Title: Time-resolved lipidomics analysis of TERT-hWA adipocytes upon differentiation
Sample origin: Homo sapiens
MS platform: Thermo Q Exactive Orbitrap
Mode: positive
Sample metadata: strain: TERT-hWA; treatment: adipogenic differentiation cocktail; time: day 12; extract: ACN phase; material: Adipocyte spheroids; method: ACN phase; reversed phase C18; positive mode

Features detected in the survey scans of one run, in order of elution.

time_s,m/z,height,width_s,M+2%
103,286.2744,4.6e4,102,-
103,412.3063,4.3e4,21,-
103,289.1787,3.4e4,13,-
103,290.2329,3.1e4,40,-
103,331.2251,3.1e4,21,-
103,326.2324,3.0e4,11,-
103,304.1758,2.4e4,27,-
103,390.2489,2.3e4,19,-
103,432.2811,2.1e4,21,-
105,298.3473,1.3e5,13,-
105,294.2643,1.1e5,13,-
105,343.2594,9.4e4,11,-
105,620.4376,8.1e4,11,-
105,368.3164,7.1e4,21,-
105,616.4639,6.0e4,11,-
105,314.3056,5.2e4,85,-
108,489.3578,1.5e5,8,-
108,507.3699,1.1e5,11,-
108,346.8804,5.1e4,158,-
108,334.2743,4.7e4,43,-
108,323.2574,2.2e4,16,-
111,368.2926,1.7e5,8,-
111,485.3566,1.7e5,13,-
111,343.3322,1.6e5,11,-
111,592.3733,1.6e5,8,-
111,320.2576,1.4e5,19,-
111,324.2534,1.3e5,11,-
111,532.3848,1.3e5,11,-
111,284.8701,1.2e5,260,-
111,340.2615,1.1e5,11,-
111,488.3256,1.1e5,11,-
111,576.4111,9.9e4,11,-
111,296.2588,9.6e4,21,-
111,289.2164,9.2e4,48,-
111,280.2638,8.5e4,11,-
111,572.4376,6.5e4,11,-
111,364.8106,6.4e4,209,-
111,285.1311,3.9e4,16,-
111,432.7987,3.5e4,190,-
111,351.2508,3.0e4,32,-
111,284.2071,2.6e4,109,-
113,288.9222,1.3e5,262,-
113,342.1680,1.2e5,11,-
113,352.2483,8.6e4,11,-
113,265.1439,8.5e4,13,-
113,528.4114,8.2e4,13,-
113,310.2015,7.8e4,19,-
113,341.3165,7.3e4,19,-
113,294.8660,6.4e4,216,-
113,278.8936,6.2e4,139,-
113,366.2642,6.1e4,16,-
113,338.2326,4.5e4,21,-
113,414.8685,4.3e4,158,-
113,404.8202,4.1e4,161,-
113,394.2958,3.9e4,32,-
113,273.2213,3.0e4,43,-
113,550.8440,2.6e4,101,-
113,251.1278,2.3e4,51,-
116,484.3852,1.0e5,16,-
116,262.8882,9.9e4,222,-
116,281.1731,8.5e4,11,-
116,702.5004,6.5e4,11,-
116,276.2172,5.3e4,11,-
116,374.3269,4.6e4,35,-
116,424.3061,3.6e4,21,-
116,294.8786,3.5e4,144,-
116,382.8374,2.5e4,101,-
116,426.8016,2.5e4,48,-
116,269.1933,2.2e4,14,-
116,560.8727,2.2e4,16,-
119,444.3320,9.9e4,11,-
119,440.3589,9.1e4,16,-
119,658.4743,8.0e4,13,-
119,276.1194,4.8e4,848,-
119,322.2735,3.9e4,24,-
119,317.2102,2.9e4,19,-
119,296.2071,2.4e4,24,-
119,456.3346,2.3e4,11,-
121,614.4483,1.3e5,11,-
121,396.3326,9.8e4,13,-
121,400.3065,8.9e4,11,-
121,386.2908,5.5e4,13,-
121,372.3111,5.0e4,29,-
121,428.3381,3.4e4,13,-
124,570.4223,1.7e5,11,-
124,275.2373,1.3e5,11,-
124,398.2905,1.3e5,13,-
124,338.3056,1.2e5,8,-
124,331.2264,8.6e4,13,-
124,366.3217,4.3e4,16,-
124,386.3269,3.0e4,51,-
127,468.3092,1.8e5,16,-
127,371.1631,1.7e5,16,-
127,352.3061,1.6e5,16,-
127,439.1508,7.6e4,13,-
127,429.1219,5.3e4,13,-
127,507.1385,5.3e4,13,-
127,491.1125,4.9e4,13,-
127,340.2848,4.4e4,70,-
127,335.2791,4.3e4,27,-
